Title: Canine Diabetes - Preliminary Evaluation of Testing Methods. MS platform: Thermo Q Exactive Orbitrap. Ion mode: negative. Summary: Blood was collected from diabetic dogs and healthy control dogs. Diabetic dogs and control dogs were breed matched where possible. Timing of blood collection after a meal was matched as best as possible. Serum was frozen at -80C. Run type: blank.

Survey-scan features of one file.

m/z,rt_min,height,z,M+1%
257.819,4.61,3.0e4,-,-
92.928,4.63,2.2e4,-,-
178.978,4.63,3.9e4,-,-
226.928,4.64,2.3e4,-,-
90.981,4.65,3.6e4,-,-
352.905,4.66,2.1e4,-,-
302.898,4.67,2.4e4,-,-
266.944,4.67,2.1e4,-,-
89.075,4.68,6.6e4,-,-
88.899,4.68,6.5e4,-,-
88.901,4.69,3.7e4,-,-
197.808,4.69,2.5e4,-,-
144.992,4.71,2.5e4,-,-
308.915,4.71,2.2e4,-,-
89.075,4.73,3.5e4,-,-
203.983,4.73,2.6e4,-,-
88.900,4.74,4.0e4,-,-
340.937,4.74,2.4e4,-,-
91.026,4.74,3.4e4,-,-
231.955,4.74,2.0e4,-,-
100.988,4.75,1.3e5,-,-
256.955,4.76,4.2e4,-,-
248.960,4.76,2.8e4,-,-
313.946,4.76,2.0e4,-,-
97.004,4.77,2.1e4,-,-
115.999,4.78,2.3e4,-,-
144.945,4.79,2.3e4,-,-
255.822,4.81,3.3e4,-,-
308.930,4.81,2.1e4,-,-
102.019,4.82,2.3e4,-,-
88.899,4.82,5.4e4,-,-
313.946,4.82,2.3e4,-,-
231.931,4.82,2.3e4,-,-
310.917,4.82,2.1e4,-,-
89.075,4.83,6.6e4,-,-
195.811,4.83,2.3e4,-,-
263.939,4.83,2.3e4,-,-
88.901,4.84,3.3e4,-,-
374.913,4.84,3.6e4,-,-
178.978,4.84,4.2e4,-,-
258.915,4.85,2.0e4,-,-
231.978,4.85,3.1e4,-,-
244.929,4.88,2.0e4,-,-
93.008,4.89,1.1e5,-,-
90.980,4.89,3.4e4,-,-
313.946,4.89,2.3e4,-,-
91.027,4.90,3.3e4,-,-
252.907,4.90,2.0e4,-,-
178.978,4.90,3.9e4,-,-
89.075,4.91,6.6e4,-,-
148.025,4.91,2.4e4,-,-
117.019,4.92,2.7e4,-,-
118.992,4.94,3.0e4,-,-
231.895,4.94,2.5e4,-,-
184.970,4.94,3.1e4,-,-
141.030,4.94,2.2e4,-,-
202.969,4.94,5.2e4,-,-
138.965,4.97,2.7e4,-,-
254.884,4.97,2.2e4,-,-
248.960,4.98,2.6e4,-,-
340.937,4.99,2.4e4,-,-
136.910,5.00,2.2e4,-,-
221.941,5.00,6.3e4,-,-
263.939,5.01,2.8e4,-,-
246.944,5.03,2.6e4,-,-
118.987,5.03,6.2e4,-,-
88.899,5.03,3.5e4,-,-
115.999,5.03,2.3e4,-,-
256.900,5.03,2.3e4,-,-
89.075,5.03,5.2e4,-,-
230.976,5.03,2.6e4,-,-
103.999,5.03,2.2e4,-,-
308.930,5.04,2.2e4,-,-
258.915,5.05,2.5e4,-,-
150.983,5.05,2.0e4,-,-
244.928,5.07,2.3e4,-,-
89.076,5.09,4.3e4,-,-
440.886,5.12,2.4e4,-,-
128.035,5.12,3.0e4,-,-
524.863,5.12,2.3e4,-,-
144.977,5.13,3.6e4,-,-
89.075,5.17,4.8e4,-,-
138.965,5.18,3.2e4,-,-
257.819,5.18,2.5e4,-,-
231.931,5.20,2.2e4,-,-
117.019,5.21,2.8e4,-,-
197.808,5.21,2.7e4,-,-
89.077,5.22,3.0e4,-,-
352.931,5.22,3.0e4,-,-
254.884,5.22,2.7e4,-,-
328.907,5.23,3.1e4,-,-
231.894,5.23,2.2e4,-,-
114.990,5.24,2.1e4,-,-
278.980,5.25,4.0e4,-,-
219.949,5.27,2.7e4,-,-
144.992,5.29,2.6e4,-,-
89.075,5.29,4.1e4,-,-
88.901,5.29,2.8e4,-,-
91.995,5.29,2.2e4,-,-
255.822,5.32,2.8e4,-,-
